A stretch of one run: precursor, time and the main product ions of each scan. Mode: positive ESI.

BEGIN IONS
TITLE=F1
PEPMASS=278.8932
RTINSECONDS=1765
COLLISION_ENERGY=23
61.9881 172
177.7960 169
203.0851 999
233.8218 195
END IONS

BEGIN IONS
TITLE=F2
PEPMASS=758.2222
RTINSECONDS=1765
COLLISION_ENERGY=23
149.0448 110
167.0555 95
221.0847 150
225.0434 85
239.0950 166
281.0510 290
295.1038 76
299.0619 999
341.0183 87
355.0700 404
359.0287 431
415.0363 406
429.0886 625
503.1068 559
END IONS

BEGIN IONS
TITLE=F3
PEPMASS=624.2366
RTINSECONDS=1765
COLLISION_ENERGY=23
82.9062 470
163.8886 421
239.0947 999
258.7936 462
266.8478 468
290.2288 389
295.1044 684
310.7476 507
369.1232 669
414.4518 435
END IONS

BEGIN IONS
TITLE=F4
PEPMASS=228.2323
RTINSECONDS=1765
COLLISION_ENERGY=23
67.0902 172
68.0616 174
83.1020 160
124.0951 172
194.9775 213
216.7954 164
228.2324 999
END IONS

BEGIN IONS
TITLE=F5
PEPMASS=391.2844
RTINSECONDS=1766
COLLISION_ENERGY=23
69.0258 951
70.9611 876
89.8691 999
118.8968 875
121.0834 886
END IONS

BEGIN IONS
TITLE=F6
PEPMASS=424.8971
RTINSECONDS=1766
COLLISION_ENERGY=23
74.0636 837
120.9283 813
244.9991 898
373.8302 999
382.6772 785
389.0172 810
415.6743 839
END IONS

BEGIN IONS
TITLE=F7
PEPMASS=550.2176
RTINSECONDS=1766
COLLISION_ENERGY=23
90.9434 878
99.0761 789
141.9843 801
156.1008 772
200.1576 860
280.3404 999
473.3459 830
END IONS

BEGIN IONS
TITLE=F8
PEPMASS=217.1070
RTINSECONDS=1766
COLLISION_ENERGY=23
69.9768 215
155.0705 418
217.1062 999
END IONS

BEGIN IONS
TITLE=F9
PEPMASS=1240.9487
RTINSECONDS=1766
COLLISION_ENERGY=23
143.8566 919
178.1639 842
223.8363 920
225.7936 741
253.8163 881
344.2596 819
897.4641 907
1229.0474 999
END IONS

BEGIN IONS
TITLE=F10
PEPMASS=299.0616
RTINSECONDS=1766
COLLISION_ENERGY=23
100.8692 628
103.0168 664
225.1277 925
299.0617 999
END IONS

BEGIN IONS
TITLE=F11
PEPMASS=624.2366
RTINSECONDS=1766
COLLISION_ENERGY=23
91.8718 534
169.9876 471
202.0655 999
210.7767 577
277.2716 419
557.1208 450
END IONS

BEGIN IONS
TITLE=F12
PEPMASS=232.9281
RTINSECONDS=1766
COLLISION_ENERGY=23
88.9781 999
113.0018 608
121.9273 651
END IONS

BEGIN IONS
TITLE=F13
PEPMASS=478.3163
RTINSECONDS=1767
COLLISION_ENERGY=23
60.9580 709
76.9047 715
77.9593 710
88.9781 737
270.0073 999
298.0695 819
315.9973 865
END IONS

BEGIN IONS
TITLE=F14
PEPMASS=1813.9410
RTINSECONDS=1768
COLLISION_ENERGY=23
168.2936 571
202.0887 999
910.2832 598
1131.1786 620
1143.5969 684
END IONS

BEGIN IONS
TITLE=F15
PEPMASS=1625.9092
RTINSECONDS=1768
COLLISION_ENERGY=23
160.9312 714
178.9607 794
181.8937 773
194.0517 812
228.9382 800
396.0522 789
403.9924 848
798.9268 826
881.6129 999
1052.8979 871
1236.3877 896
END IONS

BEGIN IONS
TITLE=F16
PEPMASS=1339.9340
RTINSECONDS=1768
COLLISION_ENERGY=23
170.1430 713
192.8512 705
222.7476 665
475.0845 999
482.8636 766
511.1144 603
938.7163 676
961.0893 650
END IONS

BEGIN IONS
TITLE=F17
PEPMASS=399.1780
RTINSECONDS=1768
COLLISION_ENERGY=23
63.0766 21
116.0271 22
159.8857 23
221.7765 23
226.0748 24
229.0385 21
247.7810 25
290.0385 23
399.1777 999
END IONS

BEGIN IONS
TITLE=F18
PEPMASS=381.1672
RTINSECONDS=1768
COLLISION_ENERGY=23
61.0487 46
65.0732 48
174.2084 55
253.9293 53
325.6662 62
381.1673 999
END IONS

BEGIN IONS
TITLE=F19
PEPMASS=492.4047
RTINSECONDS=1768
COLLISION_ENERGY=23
64.9976 970
103.7166 999
121.6152 867
197.5549 907
229.6408 844
END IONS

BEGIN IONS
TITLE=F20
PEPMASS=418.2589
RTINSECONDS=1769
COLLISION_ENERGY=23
50.9959 952
70.8972 976
182.9754 968
205.9462 875
248.2504 941
408.9121 999
END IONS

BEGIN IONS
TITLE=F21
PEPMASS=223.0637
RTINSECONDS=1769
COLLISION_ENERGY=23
55.9657 108
148.0707 91
223.0636 999
END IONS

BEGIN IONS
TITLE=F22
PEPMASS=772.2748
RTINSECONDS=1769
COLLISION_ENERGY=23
92.0323 999
187.8503 859
239.0956 971
329.1596 800
369.4372 822
494.2108 804
525.7482 829
591.1870 856
766.4766 871
END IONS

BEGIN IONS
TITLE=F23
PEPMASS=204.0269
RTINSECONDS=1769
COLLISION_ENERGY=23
84.0831 112
136.9291 97
204.0269 999
END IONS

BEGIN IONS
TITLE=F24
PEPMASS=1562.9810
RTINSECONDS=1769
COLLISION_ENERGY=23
155.7441 872
189.9642 766
229.6617 785
302.9789 825
424.0527 828
598.5568 999
722.0588 908
730.1569 943
1379.8771 870
END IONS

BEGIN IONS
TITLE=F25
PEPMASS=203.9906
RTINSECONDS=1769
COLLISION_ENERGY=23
69.2753 119
73.7918 107
93.5706 96
95.5402 107
101.2022 106
105.3695 96
111.2346 103
113.7946 89
130.8501 101
146.6304 106
186.6250 94
203.9904 999
END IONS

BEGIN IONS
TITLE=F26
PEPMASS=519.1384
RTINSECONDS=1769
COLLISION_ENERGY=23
93.8907 562
174.9906 518
299.0627 999
313.8283 544
415.0356 630
END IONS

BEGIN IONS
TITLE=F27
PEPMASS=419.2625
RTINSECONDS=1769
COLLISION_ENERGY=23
202.9728 834
295.8334 897
361.7013 999
413.3833 860
END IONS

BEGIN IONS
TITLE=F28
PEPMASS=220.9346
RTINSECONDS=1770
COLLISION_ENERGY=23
58.9882 136
90.9767 999
187.9212 174
END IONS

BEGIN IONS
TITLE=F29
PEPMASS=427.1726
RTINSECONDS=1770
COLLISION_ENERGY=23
79.0753 146
92.9613 153
94.9656 172
112.9315 146
186.7766 153
352.1464 157
427.1718 999
END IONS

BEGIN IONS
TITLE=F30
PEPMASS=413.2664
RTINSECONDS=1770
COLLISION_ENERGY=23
52.0155 185
77.0720 188
177.9675 177
232.8503 198
233.9050 177
301.9222 194
413.2665 999
END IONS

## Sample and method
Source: Homo sapiens
Acquired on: Thermo Orbitrap Exploris 240
Material: cultured fibroblast cells
Strain: HFF-hTERT fibroblasts
Treatment: mock infection
Time: 24 hours post infection
Run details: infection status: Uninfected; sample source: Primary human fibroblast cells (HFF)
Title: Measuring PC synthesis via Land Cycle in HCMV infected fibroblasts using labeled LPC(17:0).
